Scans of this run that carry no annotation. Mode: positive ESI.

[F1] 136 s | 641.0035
M/Z | Relative (%)
--- | ---
602.027 | 100.00
603.019 | 12.62
518.001 | 10.80
637.959 | 8.31
329.172 | 7.39
622.023 | 6.89
116.073 | 6.23
633.759 | 6.06
481.101 | 5.90
540.023 | 5.90
233.059 | 5.81
383.135 | 5.48
582.000 | 5.15
452.154 | 5.07
497.227 | 5.07
324.186 | 4.98
524.323 | 4.98
542.006 | 4.98
519.991 | 4.90
602.091 | 4.82
265.139 | 4.73
534.700 | 4.65

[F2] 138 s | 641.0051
M/Z | Relative (%)
--- | ---
602.021 | 100.00
603.019 | 17.25
601.978 | 12.92
604.024 | 11.38
476.992 | 8.15
345.147 | 7.31
247.060 | 6.96
598.253 | 6.29
128.070 | 6.12
387.094 | 6.12
213.130 | 5.95
408.196 | 5.78
477.985 | 5.78
365.109 | 5.69
270.124 | 5.52
329.065 | 5.52
290.156 | 5.35
582.043 | 5.35
507.115 | 5.27
181.103 | 5.18
301.077 | 5.18
361.206 | 5.18

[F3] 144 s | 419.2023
M/Z | Relative (%)
--- | ---
276.146 | 100.00
133.051 | 78.52
258.138 | 24.06
185.095 | 22.12
128.072 | 17.43
216.125 | 14.75
202.110 | 14.69
144.104 | 12.74
258.089 | 9.81
203.107 | 9.31
241.155 | 8.69
140.073 | 8.12
120.083 | 7.81
141.106 | 7.62
171.077 | 7.31
173.130 | 7.12
230.138 | 7.00
217.129 | 6.69
162.076 | 6.50
161.098 | 6.37
277.149 | 6.31
245.783 | 5.94

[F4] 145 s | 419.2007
M/Z | Relative (%)
--- | ---
133.049 | 100.00
276.142 | 82.76
258.134 | 47.61
216.127 | 21.91
144.104 | 21.50
116.074 | 13.81
120.083 | 12.63
189.083 | 12.43
230.137 | 11.74
241.151 | 11.26
110.074 | 9.48
98.093 | 9.34
333.123 | 8.86
136.079 | 8.79
277.145 | 8.72
140.072 | 8.04
173.124 | 7.97
140.037 | 7.49
158.081 | 7.49
278.150 | 7.14
141.069 | 6.87
266.087 | 6.67

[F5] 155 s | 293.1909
M/Z | Relative (%)
--- | ---
202.108 | 100.00
102.093 | 23.39
145.050 | 20.96
123.118 | 14.03
203.110 | 11.44
193.139 | 8.48
228.123 | 5.28
284.184 | 3.61
136.076 | 3.54
103.097 | 3.06
184.172 | 2.56
124.120 | 2.38
128.107 | 2.21
120.084 | 1.65
162.078 | 1.58
110.074 | 1.40
101.025 | 1.19
146.053 | 1.17

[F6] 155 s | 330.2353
M/Z | Relative (%)
--- | ---
136.077 | 100.00
119.050 | 17.26
116.110 | 16.82
110.074 | 12.56
185.164 | 11.77
120.085 | 10.35
156.100 | 9.56
137.078 | 9.12
116.073 | 7.55
147.045 | 7.31
173.123 | 7.11
180.064 | 7.06
231.167 | 6.92
167.095 | 6.67
146.056 | 6.08
157.068 | 5.94
237.126 | 5.44
190.126 | 5.40
199.180 | 5.35
139.087 | 5.30
130.101 | 4.90
193.160 | 4.90

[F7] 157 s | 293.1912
M/Z | Relative (%)
--- | ---
202.108 | 100.00
102.094 | 30.69
145.050 | 27.37
123.118 | 27.10
203.112 | 7.18
136.076 | 7.12
228.126 | 6.41
193.141 | 5.03
128.107 | 3.26
103.097 | 2.82
162.080 | 2.78
200.092 | 2.12
288.202 | 1.99
284.187 | 1.99
99.047 | 1.90
184.169 | 1.76
204.116 | 1.49
146.057 | 1.43
129.104 | 1.37
214.111 | 1.33
235.119 | 1.28
225.169 | 1.23

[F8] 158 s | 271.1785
M/Z | Relative (%)
--- | ---
202.107 | 100.00
145.050 | 24.48
258.169 | 21.88
123.115 | 16.11
203.109 | 14.83
140.144 | 9.03
140.037 | 7.97
110.072 | 6.12
171.125 | 5.58
240.157 | 5.51
228.122 | 4.87
185.105 | 4.62
178.052 | 4.52
120.076 | 4.31
129.104 | 4.27
144.115 | 4.02
166.051 | 4.02
127.036 | 3.95
124.119 | 3.77
170.075 | 3.74
259.171 | 3.74
105.078 | 3.41

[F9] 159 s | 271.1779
M/Z | Relative (%)
--- | ---
202.109 | 100.00
145.050 | 30.00
258.172 | 25.42
123.118 | 23.21
203.112 | 12.45
171.127 | 10.68
110.075 | 7.12
140.142 | 6.69
228.124 | 5.72
259.174 | 5.22
197.171 | 5.07
221.077 | 4.37
225.166 | 4.33
229.123 | 4.29
120.087 | 4.14
102.060 | 3.94
175.122 | 3.91
225.089 | 3.91
207.151 | 3.79
158.113 | 3.75
135.124 | 3.44
260.174 | 3.44

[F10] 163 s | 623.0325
M/Z | Relative (%)
--- | ---
623.032 | 100.00
540.006 | 99.10
477.990 | 38.07
558.016 | 32.92
475.992 | 22.12
393.970 | 21.28
455.986 | 20.04
415.973 | 13.90
413.975 | 13.87
541.007 | 11.87
331.952 | 11.70
351.960 | 9.67
289.943 | 7.13
457.985 | 5.39
478.986 | 4.62
353.957 | 4.37
287.947 | 4.01
373.965 | 3.87
333.949 | 3.74
269.937 | 3.68
290.926 | 3.68
329.957 | 3.59

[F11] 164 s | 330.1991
M/Z | Relative (%)
--- | ---
116.110 | 100.00
171.154 | 96.83
237.134 | 90.97
123.118 | 52.39
116.074 | 48.27
233.140 | 46.63
185.166 | 45.70
166.061 | 43.33
110.074 | 41.24
261.131 | 34.03
199.142 | 32.40
213.126 | 30.83
231.171 | 29.74
173.132 | 28.64
136.076 | 27.93
129.103 | 22.90
214.128 | 19.07
138.070 | 18.98
220.110 | 18.70
201.125 | 17.97
120.082 | 17.88
167.121 | 16.33

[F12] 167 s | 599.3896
M/Z | Relative (%)
--- | ---
216.125 | 100.00
184.169 | 79.64
599.388 | 44.07
298.202 | 24.58
385.269 | 20.17
217.125 | 16.24
499.303 | 15.75
245.152 | 14.82
386.266 | 12.51
285.178 | 12.37
202.106 | 11.53
159.068 | 10.11
116.110 | 8.73
102.093 | 8.54
185.171 | 8.44
284.181 | 8.04
301.200 | 8.04
293.173 | 7.90
262.132 | 6.57
123.116 | 6.43
129.106 | 6.33
183.150 | 6.18

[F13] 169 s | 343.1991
M/Z | Relative (%)
--- | ---
202.107 | 100.00
145.050 | 16.14
123.119 | 11.82
199.183 | 10.52
228.124 | 9.71
116.075 | 8.93
324.223 | 8.70
187.146 | 8.29
203.112 | 8.03
239.122 | 7.61
129.107 | 4.32
162.081 | 4.16
201.123 | 3.97
120.083 | 3.95
127.034 | 3.52
102.093 | 3.35
227.177 | 3.19
325.216 | 3.00
139.088 | 2.86
245.156 | 2.84
185.098 | 2.74
166.099 | 2.62

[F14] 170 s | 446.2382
M/Z | Relative (%)
--- | ---
102.093 | 100.00
446.238 | 36.16
201.124 | 33.69
187.109 | 33.40
123.116 | 31.13
145.051 | 27.98
158.118 | 22.66
141.102 | 22.46
116.073 | 21.68
202.123 | 18.32
147.075 | 14.98
120.079 | 14.38
127.034 | 13.99
156.101 | 13.50
233.091 | 13.40
143.117 | 13.00
229.116 | 12.51
156.074 | 12.12
110.073 | 12.02
215.085 | 11.63
158.139 | 11.33
211.108 | 10.94

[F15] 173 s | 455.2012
M/Z | Relative (%)
--- | ---
262.129 | 100.00
133.051 | 79.15
244.120 | 32.10
178.088 | 16.87
239.090 | 15.06
144.102 | 14.06
263.129 | 13.87
130.088 | 8.17
452.219 | 7.65
216.122 | 5.49
179.088 | 4.86
132.082 | 4.52
226.111 | 4.41
116.072 | 4.30
394.216 | 4.15
277.154 | 4.10
161.044 | 4.06
120.084 | 3.99
136.077 | 3.91
145.104 | 3.89
453.221 | 3.35
129.109 | 3.00

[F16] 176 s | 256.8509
M/Z | Relative (%)
--- | ---
202.107 | 100.00
102.093 | 96.09
145.051 | 48.24
123.119 | 39.06
228.123 | 13.55
128.105 | 12.01
203.112 | 11.90
162.076 | 9.39
193.137 | 9.02
245.153 | 7.90
99.046 | 7.68
95.088 | 7.04
227.141 | 6.99
124.118 | 6.67
126.055 | 6.24
116.111 | 5.98
159.077 | 5.87
121.068 | 5.39
146.053 | 5.12
103.098 | 4.70
132.082 | 4.70
184.094 | 4.59

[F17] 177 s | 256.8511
M/Z | Relative (%)
--- | ---
202.108 | 100.00
102.093 | 58.54
123.117 | 43.24
145.051 | 33.59
203.112 | 18.25
162.073 | 7.26
128.109 | 6.57
227.138 | 6.53
245.151 | 6.53
228.124 | 6.45
193.143 | 6.29
103.094 | 6.21
120.085 | 6.12
187.119 | 5.88
95.089 | 5.72
209.130 | 5.44
240.045 | 5.40
146.053 | 4.91
136.074 | 4.50
169.102 | 3.98
184.168 | 3.93
140.103 | 3.73

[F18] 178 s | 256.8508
M/Z | Relative (%)
--- | ---
202.108 | 100.00
102.093 | 84.72
123.117 | 57.86
145.050 | 46.73
203.109 | 18.35
124.118 | 11.55
245.151 | 11.05
162.085 | 4.90
169.092 | 4.86
184.098 | 4.76
110.070 | 4.12
95.088 | 3.99
103.098 | 3.88
156.108 | 3.72
228.138 | 3.72
121.103 | 3.65
146.050 | 3.62
184.164 | 3.55
219.090 | 3.31
187.112 | 3.24
116.119 | 3.21
227.129 | 3.18

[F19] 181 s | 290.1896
M/Z | Relative (%)
--- | ---
202.105 | 100.00
145.051 | 29.86
102.092 | 15.41
228.126 | 7.60
203.109 | 7.06
251.147 | 6.48
169.095 | 5.76
123.113 | 5.42
128.107 | 4.84
162.073 | 4.81
146.052 | 4.60
110.073 | 4.40
183.111 | 4.40
247.045 | 3.75
159.071 | 3.65
227.137 | 3.44
245.150 | 3.41
126.088 | 3.31
200.093 | 3.20
155.073 | 3.13
121.103 | 3.03
204.116 | 3.03

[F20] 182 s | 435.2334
M/Z | Relative (%)
--- | ---
133.051 | 100.00
276.144 | 90.58
258.133 | 18.63
202.108 | 13.18
144.102 | 12.65
277.147 | 10.19
257.188 | 6.12
134.054 | 5.97
98.097 | 5.92
266.081 | 5.78
259.137 | 5.28
201.122 | 4.36
115.041 | 4.29
240.124 | 3.92
230.143 | 3.80
435.234 | 2.94
145.053 | 2.93
120.080 | 2.75
161.046 | 2.67
123.117 | 2.45
278.149 | 2.19
155.121 | 2.04

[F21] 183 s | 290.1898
M/Z | Relative (%)
--- | ---
202.108 | 100.00
102.094 | 24.98
123.117 | 23.50
145.051 | 19.07
203.113 | 10.82
245.145 | 8.00
228.122 | 7.23
204.113 | 7.07
227.139 | 6.54
247.047 | 6.52
284.187 | 5.57
120.086 | 5.22
243.146 | 3.93
115.043 | 3.63
156.099 | 3.34
186.098 | 2.50
146.051 | 2.45
216.130 | 2.45
170.060 | 2.43
184.173 | 2.32
256.141 | 2.16
159.119 | 2.14

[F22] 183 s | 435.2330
M/Z | Relative (%)
--- | ---
133.050 | 100.00
276.144 | 80.62
258.134 | 16.58
98.098 | 13.21
144.103 | 11.02
277.147 | 10.34
202.108 | 9.54
257.184 | 5.60
134.055 | 4.85
120.080 | 4.79
115.037 | 3.23
123.116 | 2.99
145.055 | 2.65
161.047 | 2.41
240.123 | 2.39
201.120 | 2.21
136.075 | 2.06
266.081 | 2.05
259.138 | 1.84
230.137 | 1.82
227.138 | 1.75
183.185 | 1.71

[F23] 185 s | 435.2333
M/Z | Relative (%)
--- | ---
133.051 | 100.00
276.144 | 98.19
258.133 | 20.41
144.104 | 13.70
202.108 | 11.75
277.149 | 10.71
98.098 | 8.92
134.056 | 7.95
257.184 | 5.70
102.093 | 4.16
161.043 | 3.57
278.151 | 3.45
120.083 | 3.39
132.065 | 3.32
145.051 | 3.13
115.041 | 2.98
240.120 | 2.71
259.144 | 2.58
230.140 | 2.54
228.123 | 2.22
183.187 | 2.12
201.121 | 1.99

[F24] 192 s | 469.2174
M/Z | Relative (%)
--- | ---
276.144 | 100.00
133.050 | 82.28
258.132 | 34.23
144.102 | 19.76
277.149 | 14.01
230.136 | 7.87
161.044 | 7.09
134.052 | 7.01
291.172 | 6.18
469.218 | 5.71
189.103 | 5.15
178.087 | 4.74
259.140 | 4.61
144.080 | 4.52
235.104 | 4.45
98.099 | 4.43
115.040 | 4.36
136.075 | 3.60
197.126 | 3.60
186.101 | 3.49
192.102 | 3.38
116.077 | 3.31

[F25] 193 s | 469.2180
M/Z | Relative (%)
--- | ---
276.143 | 100.00
258.133 | 73.73
144.102 | 73.68
133.051 | 37.18
277.149 | 20.81
98.099 | 19.35
136.076 | 14.89
242.150 | 12.88
161.043 | 11.90
259.136 | 11.90
132.079 | 11.78
178.091 | 10.99
145.104 | 9.95
116.075 | 9.70
230.135 | 9.52
192.105 | 8.12
235.106 | 7.51
188.068 | 7.45
185.099 | 7.39
201.097 | 7.14
229.150 | 7.08
110.069 | 7.02

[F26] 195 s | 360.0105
M/Z | Relative (%)
--- | ---
200.092 | 100.00
168.067 | 59.62
199.176 | 54.88
341.198 | 32.40
130.092 | 25.57
122.030 | 25.08
202.107 | 23.77
110.075 | 22.63
127.034 | 20.35
227.176 | 19.87
144.070 | 19.70
116.072 | 19.38
200.185 | 19.22
261.159 | 17.75
173.130 | 17.59
129.102 | 17.43
201.129 | 17.26
313.204 | 17.26
152.070 | 16.60
301.199 | 16.60
169.136 | 16.44
201.088 | 15.47

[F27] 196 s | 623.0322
M/Z | Relative (%)
--- | ---
540.006 | 100.00
623.032 | 95.21
477.989 | 35.74
558.017 | 31.89
475.993 | 20.37
393.971 | 19.98
455.987 | 19.20
415.972 | 13.53
413.976 | 12.51
331.954 | 11.07
541.010 | 9.75
351.959 | 7.11
457.983 | 7.02
289.945 | 6.26
478.990 | 4.86
287.948 | 4.78
333.948 | 4.00
291.939 | 3.95
559.021 | 3.83
353.955 | 3.79
290.927 | 3.74
395.967 | 3.65

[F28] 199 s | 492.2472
M/Z | Relative (%)
--- | ---
228.097 | 100.00
186.124 | 62.35
114.057 | 57.08
173.130 | 32.35
275.108 | 30.79
116.072 | 27.49
324.167 | 24.10
282.144 | 18.18
169.096 | 17.61
120.080 | 15.78
229.116 | 15.30
341.190 | 14.94
201.126 | 14.59
227.115 | 14.31
152.072 | 11.63
166.087 | 11.56
213.115 | 11.07
473.272 | 10.36
313.208 | 9.52
426.279 | 9.16
474.286 | 8.39
133.072 | 8.31

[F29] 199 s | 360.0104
M/Z | Relative (%)
--- | ---
216.124 | 100.00
202.108 | 59.52
123.119 | 26.93
159.067 | 25.59
217.127 | 22.23
203.112 | 13.90
199.182 | 13.81
324.218 | 10.98
145.051 | 10.44
115.042 | 9.31
176.092 | 7.71
126.055 | 6.95
160.072 | 5.62
99.047 | 5.11
120.083 | 4.76
242.138 | 4.10
107.090 | 3.98
116.075 | 3.88
250.157 | 3.83
228.126 | 3.68
325.225 | 3.68
245.149 | 3.51

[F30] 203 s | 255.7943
M/Z | Relative (%)
--- | ---
102.093 | 100.00
202.108 | 79.83
123.120 | 40.50
145.051 | 35.40
127.032 | 32.54
185.097 | 27.39
186.105 | 26.22
126.025 | 14.84
144.068 | 8.33
228.127 | 8.33
100.022 | 7.58
231.105 | 7.02
107.059 | 6.65
188.101 | 6.46
95.085 | 6.40
129.029 | 6.40
203.108 | 6.27
187.111 | 6.02
171.025 | 5.53
251.124 | 5.40
139.032 | 5.15
170.085 | 5.15

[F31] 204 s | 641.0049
M/Z | Relative (%)
--- | ---
602.023 | 100.00
603.016 | 11.98
213.127 | 10.60
278.189 | 8.96
187.151 | 8.70
366.242 | 8.61
169.135 | 7.84
496.323 | 7.75
607.338 | 7.32
417.174 | 7.23
428.203 | 7.23
186.099 | 6.98
352.218 | 6.81
103.094 | 6.46
220.058 | 6.37
230.097 | 6.37
533.100 | 6.37
189.061 | 6.12
217.085 | 6.12
261.152 | 6.12
639.351 | 6.12
292.109 | 6.03

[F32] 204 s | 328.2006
M/Z | Relative (%)
--- | ---
202.109 | 100.00
123.119 | 36.11
245.153 | 31.52
145.053 | 30.52
157.136 | 16.81
216.125 | 16.81
146.118 | 12.49
159.066 | 9.23
324.221 | 8.90
120.082 | 6.69
228.134 | 6.30
203.115 | 6.25
302.196 | 6.14
191.103 | 5.64
217.157 | 5.53
110.072 | 5.47
115.041 | 5.47
227.135 | 5.25
160.070 | 5.03
130.063 | 4.97
143.097 | 4.97
266.119 | 4.97

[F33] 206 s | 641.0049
M/Z | Relative (%)
--- | ---
602.022 | 100.00
603.032 | 18.53
582.031 | 12.30
640.997 | 11.05
147.079 | 10.08
120.085 | 9.78
201.128 | 9.41
103.057 | 8.30
262.129 | 8.15
229.119 | 8.01
411.231 | 7.56
299.165 | 7.42
376.200 | 7.42
540.009 | 7.26
187.144 | 6.97
342.099 | 6.97
517.994 | 6.52
367.100 | 6.37
360.192 | 6.15
638.290 | 6.08
228.140 | 5.93
300.180 | 5.93

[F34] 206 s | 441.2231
M/Z | Relative (%)
--- | ---
128.107 | 100.00
102.094 | 64.65
202.110 | 62.89
216.122 | 56.01
159.066 | 29.32
230.141 | 27.20
187.087 | 18.77
285.186 | 18.18
321.189 | 17.76
194.117 | 17.68
185.097 | 17.50
213.131 | 17.33
123.117 | 15.97
145.051 | 15.47
184.171 | 15.21
208.098 | 15.12
99.047 | 12.83
136.079 | 12.07
284.186 | 10.96
146.056 | 10.71
159.096 | 10.45
228.111 | 10.36

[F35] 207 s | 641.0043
M/Z | Relative (%)
--- | ---
602.023 | 100.00
641.000 | 16.77
514.322 | 9.49
639.345 | 6.84
159.091 | 6.77
215.140 | 6.27
262.129 | 5.89
201.124 | 5.76
242.160 | 5.76
186.081 | 5.32
477.214 | 5.32
518.005 | 5.25
601.951 | 5.25
343.196 | 5.19
519.995 | 5.19
558.303 | 5.13
410.106 | 5.00
298.133 | 4.94
385.240 | 4.87
440.065 | 4.81
603.022 | 4.81
562.006 | 4.62

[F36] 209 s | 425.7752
M/Z | Relative (%)
--- | ---
202.108 | 100.00
285.178 | 14.31
120.082 | 13.32
245.149 | 13.26
123.116 | 13.13
185.098 | 11.74
159.094 | 10.87
284.193 | 10.29
136.076 | 9.36
324.218 | 9.30
228.121 | 8.95
129.105 | 8.72
124.122 | 8.31
213.105 | 8.31
385.234 | 8.20
203.114 | 7.44
145.048 | 6.92
184.131 | 6.92
327.232 | 6.92
424.261 | 6.80
201.121 | 6.28
274.126 | 6.05

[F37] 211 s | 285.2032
M/Z | Relative (%)
--- | ---
285.203 | 100.00
202.107 | 83.01
216.107 | 48.32
145.050 | 34.59
184.134 | 23.44
123.119 | 14.42
227.141 | 9.59
203.111 | 8.32
102.095 | 8.28
99.044 | 7.17
107.089 | 7.04
245.151 | 6.63
228.120 | 6.01
95.088 | 5.73
101.024 | 5.56
127.036 | 5.56
216.076 | 5.56
129.094 | 4.49
157.092 | 4.45
105.075 | 3.87
147.051 | 3.87
186.992 | 3.67

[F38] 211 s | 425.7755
M/Z | Relative (%)
--- | ---
202.108 | 100.00
123.117 | 29.37
184.134 | 24.61
203.111 | 20.87
285.189 | 17.40
245.146 | 15.14
145.051 | 12.37
185.096 | 11.66
284.193 | 10.50
265.174 | 9.28
162.073 | 8.83
199.112 | 8.57
219.139 | 8.31
163.097 | 7.99
395.161 | 7.28
310.203 | 7.15
385.260 | 7.09
143.095 | 6.38
124.124 | 6.32
120.085 | 6.12
309.164 | 5.99
195.069 | 5.86

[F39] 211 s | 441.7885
M/Z | Relative (%)
--- | ---
202.108 | 100.00
216.125 | 79.10
102.093 | 32.40
162.091 | 31.10
123.120 | 28.76
184.176 | 18.37
302.199 | 18.37
217.129 | 17.93
285.192 | 15.25
284.183 | 13.43
402.204 | 11.87
159.066 | 11.70
203.113 | 10.66
199.150 | 10.14
331.220 | 9.62
129.102 | 9.53
245.152 | 9.27
184.144 | 8.49
204.111 | 8.23
109.103 | 7.54
230.072 | 7.45
324.221 | 7.37

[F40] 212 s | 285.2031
M/Z | Relative (%)
--- | ---
202.107 | 100.00
145.050 | 77.15
285.204 | 49.90
123.118 | 45.07
216.107 | 32.81
99.046 | 21.59
203.115 | 13.75
245.156 | 9.74
127.033 | 8.61
228.122 | 8.14
227.141 | 7.08
102.091 | 6.26
126.060 | 6.14
135.045 | 5.61
185.096 | 5.49
162.076 | 5.43
184.128 | 5.31
102.076 | 4.96
141.068 | 4.90
145.089 | 4.43
245.134 | 4.37
258.063 | 4.37

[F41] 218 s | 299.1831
M/Z | Relative (%)
--- | ---
299.182 | 100.00
202.107 | 64.60
145.050 | 31.91
123.118 | 31.57
216.128 | 29.79
275.080 | 20.74
239.060 | 14.50
116.107 | 11.18
257.078 | 10.66
221.048 | 10.49
228.042 | 9.81
232.091 | 9.81
297.209 | 9.39
120.078 | 9.30
191.022 | 9.13
203.110 | 8.96
102.086 | 7.85
173.063 | 7.85
159.125 | 7.51
134.058 | 6.82
126.057 | 6.57
206.040 | 6.57

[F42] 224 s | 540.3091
M/Z | Relative (%)
--- | ---
185.100 | 100.00
186.105 | 44.56
127.034 | 41.97
496.321 | 32.13
497.320 | 13.92
435.223 | 10.06
187.094 | 8.79
145.044 | 8.71
230.090 | 6.84
498.342 | 5.17
494.315 | 5.09
223.139 | 4.97
436.229 | 4.22
126.023 | 3.94
171.020 | 3.78
126.954 | 3.62
188.906 | 3.50
438.249 | 3.46
437.232 | 3.34
120.077 | 3.26
162.096 | 3.26
397.305 | 3.26

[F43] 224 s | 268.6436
M/Z | Relative (%)
--- | ---
185.098 | 100.00
186.105 | 78.76
127.033 | 54.49
230.095 | 24.61
126.026 | 19.54
187.111 | 10.35
202.111 | 8.23
109.104 | 8.07
170.075 | 7.79
95.055 | 6.02
139.074 | 5.99
163.116 | 5.99
229.091 | 5.64
121.030 | 5.48
159.116 | 5.22
193.124 | 5.06
175.098 | 4.90
117.072 | 4.87
121.068 | 4.87
133.105 | 4.84
171.024 | 4.81
143.086 | 4.52

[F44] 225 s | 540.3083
M/Z | Relative (%)
--- | ---
185.098 | 100.00
186.105 | 44.68
496.319 | 32.54
127.033 | 19.14
497.318 | 9.30
187.108 | 7.72
230.098 | 5.19
145.048 | 4.40
293.212 | 4.32
184.091 | 4.09
419.230 | 4.09
498.337 | 3.75
126.024 | 2.85
494.306 | 2.70
209.124 | 2.53
324.207 | 2.47
275.193 | 2.40
111.078 | 2.30
99.018 | 2.27
437.244 | 1.94
129.030 | 1.85
95.088 | 1.62

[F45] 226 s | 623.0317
M/Z | Relative (%)
--- | ---
540.005 | 100.00
623.031 | 94.92
477.989 | 40.92
558.016 | 34.72
475.993 | 23.90
393.970 | 22.02
455.986 | 21.26
415.972 | 16.75
413.976 | 14.87
331.952 | 12.66
541.009 | 12.40
351.958 | 10.17
289.943 | 8.44
457.983 | 6.54
353.953 | 4.77
478.987 | 4.49
269.937 | 4.32
290.925 | 4.32
329.957 | 4.11
395.967 | 4.10
291.939 | 4.02
373.962 | 3.99

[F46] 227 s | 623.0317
M/Z | Relative (%)
--- | ---
540.006 | 100.00
623.030 | 98.49
477.990 | 37.99
558.016 | 33.80
475.994 | 23.38
393.970 | 22.48
455.987 | 17.72
415.972 | 15.69
413.977 | 13.71
331.952 | 12.30
541.009 | 11.45
351.958 | 8.67
289.944 | 6.90
457.984 | 6.33
353.955 | 4.62
373.965 | 4.54
329.958 | 4.38
478.986 | 4.38
291.939 | 4.29
559.017 | 4.21
395.966 | 4.19
287.948 | 4.11

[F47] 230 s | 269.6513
M/Z | Relative (%)
--- | ---
186.107 | 100.00
185.100 | 64.70
127.034 | 51.95
230.096 | 22.90
193.125 | 10.17
126.026 | 8.15
187.109 | 7.54
207.096 | 6.92
151.111 | 5.69
128.035 | 5.58
153.011 | 4.97
179.107 | 4.97
149.098 | 4.96
209.116 | 4.44
171.028 | 4.23
129.030 | 4.20
189.126 | 3.97
188.102 | 3.67
100.025 | 3.57
111.083 | 3.56
177.093 | 3.50
175.114 | 3.36

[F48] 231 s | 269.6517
M/Z | Relative (%)
--- | ---
186.106 | 100.00
127.033 | 70.51
185.098 | 49.44
230.094 | 38.45
193.123 | 25.20
207.095 | 15.78
171.024 | 11.54
151.111 | 9.47
179.110 | 9.39
187.107 | 9.13
177.091 | 9.11
107.051 | 7.60
153.012 | 6.70
128.034 | 6.01
208.105 | 5.58
195.058 | 5.42
111.057 | 5.29
105.071 | 5.14
126.024 | 5.09
137.094 | 5.04
133.063 | 5.01
263.197 | 4.45

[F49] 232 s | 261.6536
M/Z | Relative (%)
--- | ---
185.099 | 100.00
186.105 | 30.76
202.107 | 13.33
127.033 | 11.87
126.026 | 8.64
230.092 | 6.53
145.049 | 6.08
102.094 | 4.33
229.088 | 3.47
187.094 | 3.02
170.075 | 2.69
123.118 | 2.36
128.040 | 2.18
143.027 | 2.08
193.140 | 1.89
177.131 | 1.82
102.058 | 1.75
143.084 | 1.74
227.138 | 1.53
116.105 | 1.46
129.024 | 1.42
128.022 | 1.39

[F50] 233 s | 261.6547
M/Z | Relative (%)
--- | ---
185.099 | 100.00
186.105 | 27.95
202.109 | 18.02
127.034 | 12.88
126.027 | 10.31
145.051 | 8.04
102.094 | 7.17
170.078 | 5.55
171.023 | 3.73
187.096 | 3.28
111.082 | 2.83
245.151 | 2.74
230.094 | 2.72
123.120 | 2.62
95.088 | 2.02
95.052 | 1.90
129.028 | 1.86
128.024 | 1.69
195.059 | 1.55
157.098 | 1.48
247.212 | 1.36
107.048 | 1.34

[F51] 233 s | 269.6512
M/Z | Relative (%)
--- | ---
186.105 | 100.00
127.033 | 59.72
185.099 | 57.62
230.095 | 37.45
171.022 | 14.47
193.121 | 11.52
207.093 | 10.58
187.111 | 9.00
179.106 | 6.96
177.094 | 6.38
161.099 | 5.92
137.099 | 5.50
107.087 | 5.40
202.109 | 5.37
153.011 | 5.21
194.127 | 5.21
231.095 | 5.21
111.082 | 5.15
153.047 | 5.02
151.042 | 4.86
170.075 | 4.76
125.005 | 4.66

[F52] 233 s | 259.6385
M/Z | Relative (%)
--- | ---
185.098 | 100.00
186.106 | 30.66
126.025 | 13.05
127.031 | 9.95
230.096 | 6.86
107.048 | 5.25
187.092 | 4.12
229.087 | 3.45
170.073 | 3.02
183.119 | 2.87
105.072 | 2.74
175.099 | 2.74
157.086 | 2.61
99.012 | 2.51
121.067 | 2.38
161.100 | 2.20
139.075 | 2.12
149.085 | 2.10
175.073 | 1.95
128.034 | 1.92
125.019 | 1.87
181.035 | 1.87

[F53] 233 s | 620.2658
M/Z | Relative (%)
--- | ---
540.005 | 100.00
477.990 | 36.69
558.017 | 35.52
475.992 | 20.56
455.987 | 20.17
393.971 | 20.09
415.972 | 13.49
413.978 | 12.59
541.008 | 10.16
331.954 | 9.28
351.960 | 7.88
289.943 | 5.00
457.980 | 4.99
391.974 | 4.14
287.947 | 3.70
395.963 | 3.56
269.938 | 3.45
333.948 | 3.41
559.017 | 3.36
478.987 | 3.25
185.099 | 3.24
248.980 | 3.15

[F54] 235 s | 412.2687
M/Z | Relative (%)
--- | ---
240.160 | 100.00
241.162 | 16.75
154.121 | 14.26
170.079 | 5.58
331.217 | 4.24
185.097 | 4.13
412.266 | 3.48
242.165 | 2.96
155.131 | 2.69
171.085 | 2.62
142.089 | 2.60
177.127 | 2.53
186.103 | 2.35
204.141 | 2.30
136.080 | 2.19
295.061 | 2.08
259.055 | 1.96
327.169 | 1.94
234.159 | 1.87
95.081 | 1.85
138.058 | 1.81
292.920 | 1.81

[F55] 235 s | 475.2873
M/Z | Relative (%)
--- | ---
275.110 | 100.00
475.287 | 80.13
457.276 | 62.35
439.264 | 25.15
458.279 | 14.72
276.111 | 10.59
417.282 | 4.98
217.105 | 4.47
440.273 | 3.59
399.271 | 3.17
261.132 | 2.37
459.283 | 1.64
383.203 | 1.47
381.257 | 1.28
277.118 | 1.22
273.097 | 1.06

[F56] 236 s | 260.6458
M/Z | Relative (%)
--- | ---
185.099 | 100.00
186.103 | 20.73
127.034 | 18.76
202.106 | 13.85
170.074 | 9.85
126.027 | 8.91
230.092 | 7.85
187.095 | 7.81
145.054 | 6.72
227.156 | 5.21
102.094 | 4.68
121.067 | 4.53
123.121 | 4.30
133.067 | 4.11
235.130 | 4.11
119.052 | 3.96
203.147 | 3.92
107.052 | 3.47
239.098 | 3.47
178.057 | 3.40
119.090 | 3.25
95.051 | 3.10

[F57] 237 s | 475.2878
M/Z | Relative (%)
--- | ---
275.110 | 100.00
475.287 | 99.51
457.277 | 43.19
439.267 | 18.73
276.113 | 12.63
458.283 | 10.26
261.131 | 4.99
399.273 | 4.61
417.287 | 4.26
401.210 | 3.29
440.268 | 2.76
217.100 | 2.46
473.270 | 2.00
277.117 | 1.63
158.085 | 1.42
243.170 | 1.34
257.115 | 1.20
381.260 | 1.20
185.099 | 1.15
263.136 | 1.15
110.074 | 1.11
418.286 | 1.10

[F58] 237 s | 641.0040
M/Z | Relative (%)
--- | ---
602.021 | 100.00
603.023 | 20.65
517.998 | 12.83
604.028 | 11.32
500.161 | 9.25
542.010 | 8.68
529.288 | 8.40
102.094 | 8.02
130.087 | 7.55
241.087 | 7.55
225.063 | 7.26
228.094 | 7.07
250.172 | 7.07
339.245 | 7.07
387.176 | 7.07
622.033 | 6.79
276.130 | 6.60
455.997 | 6.60
131.004 | 6.41
177.037 | 6.41
498.024 | 6.41
514.333 | 6.41

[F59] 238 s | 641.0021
M/Z | Relative (%)
--- | ---
602.026 | 100.00
603.027 | 27.49
638.281 | 16.31
622.025 | 13.54
540.014 | 11.49
216.128 | 11.28
330.079 | 10.16
518.000 | 9.74
510.240 | 8.72
371.222 | 8.20
228.098 | 7.79
604.245 | 7.07
641.010 | 7.07
209.117 | 6.98
584.028 | 6.98
264.138 | 6.87
281.073 | 6.87
286.104 | 6.87
163.061 | 6.67
533.252 | 6.67
321.067 | 6.56
509.064 | 6.36

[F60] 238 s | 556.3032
M/Z | Relative (%)
--- | ---
185.100 | 100.00
186.103 | 17.00
187.096 | 10.97
212.121 | 10.44
324.210 | 10.15
216.125 | 9.46
451.228 | 5.87
116.071 | 5.42
209.118 | 4.93
170.077 | 4.89
266.144 | 4.85
325.206 | 4.57
512.320 | 4.32
126.025 | 4.24
203.106 | 4.20
217.121 | 4.16
513.310 | 3.99
229.091 | 3.96
162.079 | 3.75
213.124 | 3.71
368.189 | 3.71
159.064 | 3.63

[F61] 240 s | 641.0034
M/Z | Relative (%)
--- | ---
602.026 | 100.00
603.033 | 14.64
455.990 | 11.05
200.130 | 7.39
110.075 | 6.72
163.111 | 6.72
517.997 | 6.65
288.065 | 6.42
639.360 | 6.35
540.002 | 6.27
215.104 | 5.68
191.133 | 5.38
320.985 | 5.38
367.122 | 5.23
195.113 | 5.15
217.076 | 5.08
639.412 | 5.00
228.000 | 4.93
392.088 | 4.93
622.030 | 4.93
274.928 | 4.86
407.178 | 4.86

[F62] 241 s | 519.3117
M/Z | Relative (%)
--- | ---
319.137 | 100.00
519.312 | 93.99
501.304 | 27.15
320.137 | 18.58
502.303 | 9.14
461.310 | 7.90
185.099 | 7.81
216.130 | 6.19
483.294 | 5.72
445.240 | 5.21
321.146 | 5.12
337.210 | 5.00
145.048 | 4.27
261.133 | 3.97
163.101 | 3.80
462.313 | 3.80
416.201 | 3.76
478.310 | 3.67
116.075 | 3.59
129.075 | 3.59
346.158 | 3.54
125.026 | 3.50

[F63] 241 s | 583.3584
M/Z | Relative (%)
--- | ---
216.122 | 100.00
369.238 | 63.43
583.361 | 21.36
123.117 | 19.19
202.106 | 13.34
159.070 | 12.95
370.235 | 7.81
558.018 | 7.53
286.165 | 6.55
168.143 | 5.63
176.089 | 5.49
371.246 | 5.42
217.123 | 5.32
103.042 | 4.79
242.143 | 4.57
476.000 | 4.05
262.127 | 3.73
162.080 | 3.70
186.103 | 3.34
581.348 | 3.34
102.095 | 3.24
228.124 | 3.10

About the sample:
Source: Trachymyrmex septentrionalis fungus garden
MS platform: maXis
Study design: Fungus garden of the leafcutter-like ant Trachymyrmex septentrionalis was deconstructed into fungus garden samples, corn flour substrate, ant trash and ants. Extracts were profiled by LC-MS/MS to map the chemistry of each component.
Method: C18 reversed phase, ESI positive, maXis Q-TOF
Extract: dichloromethane:methanol 2:1
Material: fungus garden
Dataset: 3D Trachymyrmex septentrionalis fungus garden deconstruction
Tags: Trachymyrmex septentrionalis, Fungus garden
